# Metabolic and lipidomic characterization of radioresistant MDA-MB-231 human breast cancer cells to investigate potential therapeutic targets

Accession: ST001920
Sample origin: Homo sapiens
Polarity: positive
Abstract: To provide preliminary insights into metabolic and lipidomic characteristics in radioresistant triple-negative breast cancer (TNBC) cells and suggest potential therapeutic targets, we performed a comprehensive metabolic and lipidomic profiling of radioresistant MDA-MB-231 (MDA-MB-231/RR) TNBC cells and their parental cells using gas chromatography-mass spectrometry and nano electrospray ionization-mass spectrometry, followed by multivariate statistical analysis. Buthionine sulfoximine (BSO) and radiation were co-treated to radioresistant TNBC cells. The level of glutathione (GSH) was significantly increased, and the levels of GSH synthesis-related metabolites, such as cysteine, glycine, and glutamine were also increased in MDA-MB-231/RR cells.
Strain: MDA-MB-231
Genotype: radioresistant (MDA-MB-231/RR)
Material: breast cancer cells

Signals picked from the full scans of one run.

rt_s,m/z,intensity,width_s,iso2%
116,734.6,3.3e4,6,-
116,598.8,2.5e4,3,-
116,721.6,1.9e4,1,-
116,830.5,1.9e4,4,-
116,782.6,2.7e4,4,-
116,816.1,2.6e4,8,-
116,822.2,2.1e4,4,-
116,1041.8,1.9e4,2,-
116,687.7,1.9e4,2,-
116,670.0,1.7e4,1,-
116,840.8,1.7e4,2,-
116,721.4,2.5e4,6,-
116,986.4,2.5e4,12,-
116,1084.8,2.1e4,2,-
116,829.5,1.7e4,3,-
116,594.9,2.9e4,1,-
116,841.3,2.3e4,1,-
116,685.1,1.9e4,6,-
116,522.6,1.8e4,3,-
117,748.4,2.0e4,4,-
117,813.4,2.0e4,1,-
117,504.6,2.8e4,4,-
117,611.3,2.6e4,1,-
117,931.8,1.8e4,1,-
117,792.2,1.7e4,1,-
117,1169.4,2.2e4,5,-
117,1039.5,2.1e4,1,-
117,794.9,1.8e4,2,-
117,1158.8,1.7e4,1,-
117,1038.0,2.2e4,3,-
117,822.6,2.2e4,8,-
117,591.0,1.9e4,1,-
117,924.5,1.8e4,5,-
117,985.5,2.4e4,2,-
117,732.0,2.4e4,2,-
117,607.2,2.0e4,2,-
117,1055.7,1.9e4,4,-
117,1056.3,1.7e4,2,-
117,1040.8,2.0e4,3,-
117,768.4,3.0e4,8,-
117,598.1,1.8e4,2,-
118,623.3,2.1e4,1,-
118,747.4,2.1e4,4,-
118,904.5,1.9e4,3,-
118,828.6,1.8e4,5,-
118,814.5,2.4e4,8,-
118,596.3,1.9e4,3,-
118,773.8,1.8e4,3,-
118,781.4,1.8e4,2,-
118,757.9,1.8e4,2,-
118,806.2,1.9e4,1,-
118,780.6,1.9e4,4,-
118,593.0,3.2e4,4,-
118,733.9,2.5e4,3,-
118,783.9,2.4e4,5,-
118,532.5,2.3e4,4,-
118,832.3,2.1e4,3,-
118,812.6,1.8e4,4,-
118,769.4,1.7e4,4,-
118,839.7,1.7e4,1,-
118,609.5,2.5e4,4,-
118,775.3,2.4e4,1,-
118,773.2,1.9e4,2,-
118,608.7,3.2e4,6,-
118,1042.4,2.9e4,2,-
119,611.1,3.3e4,4,-
119,809.0,2.1e4,1,-
119,1053.7,2.0e4,1,-
119,839.4,2.0e4,1,-
119,580.5,1.8e4,5,-
119,626.3,1.7e4,4,-
119,508.9,2.1e4,1,-
119,921.2,1.9e4,2,-
119,1019.5,1.9e4,1,-
119,641.2,1.8e4,1,-
119,1036.1,2.6e4,4,-
119,623.1,1.8e4,3,-
119,805.6,2.2e4,3,-
119,762.9,2.2e4,1,-
119,986.5,2.1e4,1,-
